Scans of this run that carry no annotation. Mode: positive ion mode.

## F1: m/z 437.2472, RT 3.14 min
[115.051, 0.87],[127.026, 1.00],[135.081, 0.82],[143.110, 0.88],[152.067, 0.78],
[169.076, 0.87],[180.898, 0.70],[185.981, 0.72],[207.037, 0.81],[209.070, 0.84],
[209.126, 0.79],[213.115, 0.90],[217.948, 0.87],[237.918, 0.91],[262.113, 0.99],
[305.869, 0.79],[310.173, 0.73],[315.071, 0.72],[330.014, 0.97],[338.049, 0.88],
[351.093, 0.76],[435.165, 0.75]

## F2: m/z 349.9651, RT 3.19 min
[138.049, 0.18],[159.077, 0.43],[165.064, 0.21],[181.069, 0.20],[188.108, 0.24],
[189.119, 0.19],[195.914, 0.19],[203.051, 0.18],[237.999, 0.33],[239.998, 0.52],
[247.061, 0.18],[257.964, 0.21],[262.864, 0.58],[264.865, 1.00],[265.873, 0.32],
[266.866, 0.32],[276.880, 0.24],[283.128, 0.20],[290.879, 0.20],[320.910, 0.19],
[324.065, 0.20],[347.962, 0.55]

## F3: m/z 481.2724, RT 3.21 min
[101.107, 0.88],[108.059, 0.91],[120.081, 0.95],[136.062, 0.77],[155.108, 0.80],
[171.083, 0.79],[185.160, 0.79],[193.994, 0.85],[213.118, 0.88],[269.957, 0.79],
[300.188, 0.80],[307.121, 0.79],[307.896, 0.77],[308.196, 0.91],[333.891, 0.86],
[336.898, 0.82],[340.925, 1.00],[388.857, 0.89],[400.019, 0.83],[414.887, 0.79],
[429.943, 0.94],[442.123, 0.79]

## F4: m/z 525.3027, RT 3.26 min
[104.054, 0.55],[142.103, 1.00],[170.040, 0.64],[175.118, 0.66],[185.136, 0.59],
[200.005, 0.70],[223.098, 0.64],[225.101, 0.57],[237.118, 0.55],[243.970, 0.66],
[261.135, 0.56],[279.067, 0.72],[295.072, 0.64],[300.923, 0.62],[321.088, 0.62],
[354.124, 0.82],[370.879, 0.57],[451.978, 0.76],[453.328, 0.55],[459.340, 0.54],
[467.196, 0.61],[504.235, 0.56]

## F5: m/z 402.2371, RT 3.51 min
[94.069, 0.21],[110.062, 0.22],[129.101, 0.20],[133.061, 0.19],[141.018, 0.20],
[148.055, 0.21],[168.110, 0.22],[175.086, 0.19],[195.027, 0.20],[216.142, 0.20],
[246.155, 0.27],[257.866, 0.26],[277.876, 1.00],[297.131, 0.19],[354.795, 0.75],
[356.229, 0.41],[356.793, 0.75],[358.796, 0.92],[366.206, 0.22],[384.220, 0.59],
[399.862, 0.24],[402.234, 0.44]

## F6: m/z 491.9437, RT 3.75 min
[101.071, 0.19],[120.081, 0.19],[146.056, 0.15],[168.112, 0.17],[175.118, 0.17],
[184.076, 0.21],[239.083, 0.22],[246.959, 0.16],[257.938, 0.17],[258.914, 0.17],
[272.962, 1.00],[273.950, 0.47],[301.845, 0.15],[305.971, 0.15],[313.202, 0.15],
[324.918, 0.19],[325.141, 0.17],[352.904, 0.17],[374.660, 0.16],[417.879, 0.38],
[442.081, 0.21],[459.912, 0.23]

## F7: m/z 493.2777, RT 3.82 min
[115.083, 0.55],[148.117, 0.51],[149.983, 0.55],[152.087, 0.60],[173.111, 0.46],
[198.101, 0.46],[203.180, 0.63],[231.098, 0.74],[246.007, 0.47],[249.108, 0.50],
[253.078, 0.49],[273.891, 0.46],[285.016, 0.46],[291.124, 1.00],[308.140, 0.51],
[358.934, 0.62],[364.437, 0.54],[371.857, 0.46],[406.191, 0.78],[408.196, 0.48],
[418.880, 0.51],[442.298, 0.46]

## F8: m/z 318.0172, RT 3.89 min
[121.065, 0.19],[122.074, 0.19],[126.017, 0.16],[134.059, 0.46],[139.077, 0.17],
[140.110, 0.17],[144.069, 0.25],[145.070, 0.18],[146.097, 0.17],[148.074, 0.50],
[149.022, 0.20],[149.081, 1.00],[159.052, 0.18],[173.068, 0.29],[174.074, 0.15],
[175.089, 0.17],[209.119, 0.18],[215.954, 0.15],[244.891, 0.19],[257.954, 0.19],
[258.956, 0.17],[275.986, 0.32]

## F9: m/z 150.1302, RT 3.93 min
[89.042, 0.04],[91.057, 0.05],[105.053, 0.05],[106.063, 0.04],[112.973, 0.05],
[115.979, 0.05],[120.080, 0.18],[121.084, 0.08],[122.019, 0.02],[122.100, 0.06],
[133.088, 0.05],[134.095, 0.51],[135.030, 0.06],[135.103, 1.00],[135.820, 0.02],
[135.879, 0.02],[136.107, 0.10],[137.111, 0.04],[137.141, 0.04],[148.108, 0.03]

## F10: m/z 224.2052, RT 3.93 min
[93.073, 0.72],[96.081, 0.52],[99.968, 0.51],[101.953, 1.00],[112.103, 0.60],
[118.111, 0.55],[128.976, 0.50],[131.121, 0.53],[134.945, 0.53],[135.114, 0.54],
[140.053, 0.59],[140.967, 0.68],[161.969, 0.51],[164.022, 0.50],[164.114, 0.54],
[170.970, 0.50],[171.017, 0.53],[186.943, 0.55],[196.170, 0.59],[204.138, 0.52],
[217.111, 0.54],[222.184, 0.51]

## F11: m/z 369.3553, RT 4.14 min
[111.079, 0.08],[120.083, 0.09],[132.987, 0.09],[134.093, 0.09],[136.112, 0.17],
[148.076, 0.09],[195.038, 0.08],[203.105, 0.08],[208.130, 0.09],[238.252, 0.13],
[241.107, 0.08],[252.265, 0.09],[253.268, 0.09],[303.126, 0.09],[304.300, 0.19],
[321.324, 1.00],[322.335, 0.15],[333.328, 0.28],[334.307, 0.12],[351.336, 0.64],
[352.338, 0.11],[353.344, 0.11]

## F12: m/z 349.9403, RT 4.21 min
[119.081, 0.16],[147.067, 0.32],[148.081, 0.14],[179.106, 0.13],[194.016, 0.16],
[194.069, 0.14],[226.993, 0.45],[228.992, 0.19],[253.990, 0.27],[262.143, 0.17],
[271.016, 0.12],[281.028, 0.13],[287.167, 0.15],[290.881, 0.13],[303.192, 0.13],
[305.914, 0.45],[307.907, 1.00],[309.904, 0.34],[310.117, 0.12],[317.884, 0.21],
[347.931, 0.21],[348.209, 0.26]

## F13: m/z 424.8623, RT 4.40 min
[115.075, 0.14],[171.031, 0.16],[197.078, 0.17],[201.000, 0.16],[239.133, 0.18],
[243.026, 0.16],[255.115, 0.21],[268.190, 0.19],[273.118, 0.17],[280.965, 0.19],
[285.063, 0.17],[292.051, 0.16],[293.171, 0.17],[313.198, 0.14],[371.205, 0.18],
[379.266, 0.19],[406.806, 0.15],[407.833, 0.28],[409.825, 1.00],[410.832, 0.24],
[422.240, 0.14],[422.890, 0.20]

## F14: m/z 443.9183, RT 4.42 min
[147.065, 0.13],[148.075, 0.19],[173.063, 0.11],[232.946, 0.08],[246.960, 0.09],
[247.968, 0.13],[248.966, 0.08],[256.948, 0.08],[257.947, 0.11],[259.955, 0.52],
[260.961, 0.11],[273.967, 0.15],[274.979, 1.00],[284.952, 0.10],[298.971, 0.11],
[299.975, 0.10],[300.973, 0.10],[315.998, 0.12],[317.002, 0.15],[401.884, 0.99],
[402.886, 0.08],[428.882, 0.10]

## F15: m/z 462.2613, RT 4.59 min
[149.025, 0.08],[157.018, 0.06],[182.113, 0.08],[219.140, 0.06],[237.176, 0.06],
[255.213, 0.07],[268.093, 0.06],[293.959, 0.08],[296.292, 0.28],[304.164, 0.08],
[317.386, 0.06],[336.131, 0.06],[342.302, 0.15],[364.281, 1.00],[365.285, 0.26],
[365.796, 0.06],[371.044, 0.08],[382.292, 0.17],[382.389, 0.07],[383.301, 0.14],
[384.291, 0.12],[445.293, 0.07]

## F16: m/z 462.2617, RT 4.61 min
[85.109, 0.15],[115.038, 0.15],[122.096, 0.15],[130.093, 0.19],[214.926, 0.15],
[221.159, 0.15],[225.071, 0.15],[238.193, 0.17],[238.889, 0.17],[259.168, 0.14],
[261.061, 0.14],[264.889, 0.15],[267.109, 0.15],[297.306, 0.16],[334.127, 0.16],
[364.221, 0.21],[364.283, 1.00],[365.282, 0.18],[382.292, 0.60],[383.060, 0.15],
[383.297, 0.27],[426.368, 0.14]

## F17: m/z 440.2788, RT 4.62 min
[107.966, 0.10],[119.047, 0.10],[153.016, 0.10],[156.069, 0.13],[157.050, 0.12],
[192.185, 0.13],[236.239, 0.13],[246.867, 0.11],[269.179, 0.11],[275.098, 0.11],
[287.937, 0.12],[296.294, 1.00],[297.295, 0.24],[333.080, 0.11],[335.125, 0.10],
[342.302, 0.34],[344.313, 0.10],[355.061, 0.11],[375.208, 0.11],[424.189, 0.10],
[437.319, 0.13],[438.294, 0.12]

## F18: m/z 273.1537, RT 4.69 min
[105.072, 0.32],[107.087, 0.57],[166.096, 0.26],[181.100, 0.35],[197.110, 0.38],
[203.092, 0.37],[213.131, 0.40],[217.106, 0.44],[222.137, 0.58],[231.139, 0.46],
[234.743, 0.26],[235.126, 0.30],[244.131, 1.00],[253.136, 0.76],[254.139, 0.25]

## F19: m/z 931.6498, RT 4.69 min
[226.947, 0.08],[295.150, 0.07],[319.239, 0.08],[397.201, 0.08],[412.282, 0.23],
[413.280, 0.17],[430.293, 0.50],[430.491, 0.08],[431.302, 0.18],[432.294, 0.20],
[433.316, 0.07],[434.265, 0.09],[448.303, 0.56],[449.310, 0.15],[450.324, 0.08],
[466.316, 1.00],[467.318, 0.21],[510.301, 0.09],[781.239, 0.08],[841.166, 0.07],
[848.965, 0.08],[929.410, 0.07]

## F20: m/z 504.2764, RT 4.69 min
[159.079, 0.76],[191.083, 0.65],[233.041, 0.81],[305.080, 0.70],[328.739, 0.76],
[332.964, 0.66],[338.272, 0.67],[354.165, 0.67],[364.240, 1.00],[373.147, 0.73],
[384.278, 0.70],[401.971, 0.62],[404.097, 0.75],[406.497, 0.85],[441.240, 0.65],
[445.182, 0.65],[462.745, 0.75],[486.267, 0.63],[487.782, 0.65],[488.323, 0.65],
[489.881, 0.68],[497.251, 0.70]

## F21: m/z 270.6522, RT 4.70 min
[105.072, 0.62],[107.087, 0.91],[113.985, 0.86],[133.134, 0.50],[147.121, 0.84],
[149.058, 0.55],[173.082, 0.56],[181.069, 0.54],[193.171, 0.52],[204.110, 0.70],
[213.121, 0.56],[215.118, 0.55],[216.095, 0.51],[222.129, 1.00],[224.121, 0.52],
[231.143, 0.96],[250.132, 0.71],[250.951, 0.83]

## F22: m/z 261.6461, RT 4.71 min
[107.087, 0.70],[112.987, 0.53],[121.099, 0.68],[151.114, 0.68],[159.124, 0.82],
[162.136, 0.88],[171.030, 0.69],[178.077, 0.60],[181.098, 0.55],[189.044, 0.55],
[198.045, 0.74],[198.976, 0.90],[201.076, 0.72],[205.117, 0.58],[209.853, 0.65],
[209.888, 0.72],[210.009, 0.60],[222.059, 0.64],[222.140, 1.00],[243.072, 0.56],
[251.112, 0.56],[260.113, 0.70]

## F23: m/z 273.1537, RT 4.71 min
[105.065, 0.36],[108.092, 0.38],[109.060, 0.39],[128.985, 0.39],[139.011, 0.36],
[180.071, 0.38],[190.075, 0.39],[193.196, 0.41],[194.088, 0.45],[196.106, 0.42],
[196.178, 0.48],[215.159, 0.36],[221.132, 0.51],[222.137, 0.40],[231.135, 0.39],
[233.138, 0.52],[235.249, 0.40],[244.129, 1.00],[253.136, 0.79],[271.190, 0.51]

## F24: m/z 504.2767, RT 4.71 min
[132.084, 0.68],[140.138, 0.62],[168.151, 0.68],[177.013, 0.57],[185.131, 0.68],
[206.917, 0.57],[236.116, 0.65],[248.918, 0.84],[273.953, 0.68],[288.183, 0.86],
[308.891, 0.64],[310.130, 0.99],[320.111, 0.75],[331.179, 0.60],[344.919, 0.90],
[368.219, 0.69],[372.148, 1.00],[378.076, 0.60],[391.191, 0.78],[424.245, 0.71],
[486.258, 0.62],[502.452, 0.61]

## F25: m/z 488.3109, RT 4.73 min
[130.093, 0.85],[147.070, 0.64],[171.103, 0.61],[201.087, 0.61],[229.029, 0.58],
[233.074, 0.61],[233.199, 0.55],[235.038, 0.65],[278.947, 0.67],[304.152, 0.53],
[305.177, 0.62],[313.043, 0.66],[354.963, 0.58],[385.027, 0.56],[398.757, 1.00],
[413.261, 0.54],[413.274, 0.89],[414.275, 0.67],[460.197, 0.61],[461.367, 0.71],
[470.283, 0.69],[485.257, 0.56]

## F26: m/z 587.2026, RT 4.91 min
[135.003, 0.91],[140.985, 0.75],[161.129, 1.00],[195.121, 0.71],[199.926, 0.71],
[237.155, 0.77],[256.120, 0.80],[291.154, 0.92],[306.145, 0.98],[357.127, 0.75],
[358.173, 0.77],[361.242, 0.66],[371.201, 0.71],[383.998, 0.80],[386.882, 0.78],
[426.253, 0.78],[487.132, 0.68],[503.355, 0.66],[529.270, 0.71],[549.454, 0.85],
[585.349, 0.77],[585.395, 0.85]

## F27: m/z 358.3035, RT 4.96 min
[105.070, 0.11],[109.098, 0.09],[131.066, 0.09],[139.035, 0.08],[161.091, 0.08],
[164.103, 0.08],[189.086, 0.09],[226.857, 0.07],[229.126, 0.08],[232.904, 0.08],
[247.082, 0.09],[251.952, 0.09],[271.076, 0.12],[278.004, 0.08],[286.914, 0.11],
[296.290, 0.13],[303.143, 0.09],[312.287, 1.00],[313.292, 0.14],[315.184, 0.08],
[341.181, 0.09],[343.158, 0.09]

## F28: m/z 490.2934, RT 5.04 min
[127.069, 0.13],[207.098, 0.14],[208.027, 0.11],[227.971, 0.11],[237.164, 0.12],
[249.167, 0.12],[292.793, 0.11],[296.233, 0.10],[366.424, 0.11],[367.160, 0.11],
[370.335, 0.15],[370.887, 0.11],[392.317, 1.00],[393.317, 0.27],[394.320, 0.11],
[401.186, 0.11],[410.317, 0.19],[411.331, 0.21],[457.231, 0.11],[466.758, 0.13],
[470.286, 0.12],[470.346, 0.11]

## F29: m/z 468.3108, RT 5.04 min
[141.084, 0.17],[150.025, 0.21],[161.129, 0.16],[163.070, 0.18],[175.110, 0.18],
[194.935, 0.16],[213.035, 0.18],[221.045, 0.19],[225.920, 0.17],[228.919, 0.18],
[239.093, 0.18],[241.153, 0.17],[242.146, 0.19],[254.051, 0.20],[290.920, 0.21],
[323.163, 0.15],[324.325, 1.00],[325.325, 0.26],[343.159, 0.17],[356.849, 0.16],
[370.331, 0.66],[371.336, 0.23]

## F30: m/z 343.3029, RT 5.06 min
[97.067, 0.14],[100.115, 0.11],[139.040, 0.12],[163.030, 0.10],[170.935, 0.11],
[183.175, 0.15],[188.916, 0.12],[193.094, 0.10],[197.041, 0.10],[201.045, 0.12],
[208.125, 0.10],[226.022, 0.10],[235.106, 0.12],[240.160, 0.10],[240.231, 1.00],
[241.234, 0.25],[242.236, 0.11],[254.175, 0.10],[275.928, 0.10],[306.072, 0.12],
[312.854, 0.10],[332.892, 0.11]

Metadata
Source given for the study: Scleractinia
Mass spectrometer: maXis
Preparation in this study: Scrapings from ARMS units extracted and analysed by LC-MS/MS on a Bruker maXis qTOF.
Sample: setting: coral reef with pH gradient, Papua New Guinea; method: maXis qTOF LC-MS; material: ARMS unit scrapings
Title: Papua New Guinea pH gradient ARMS
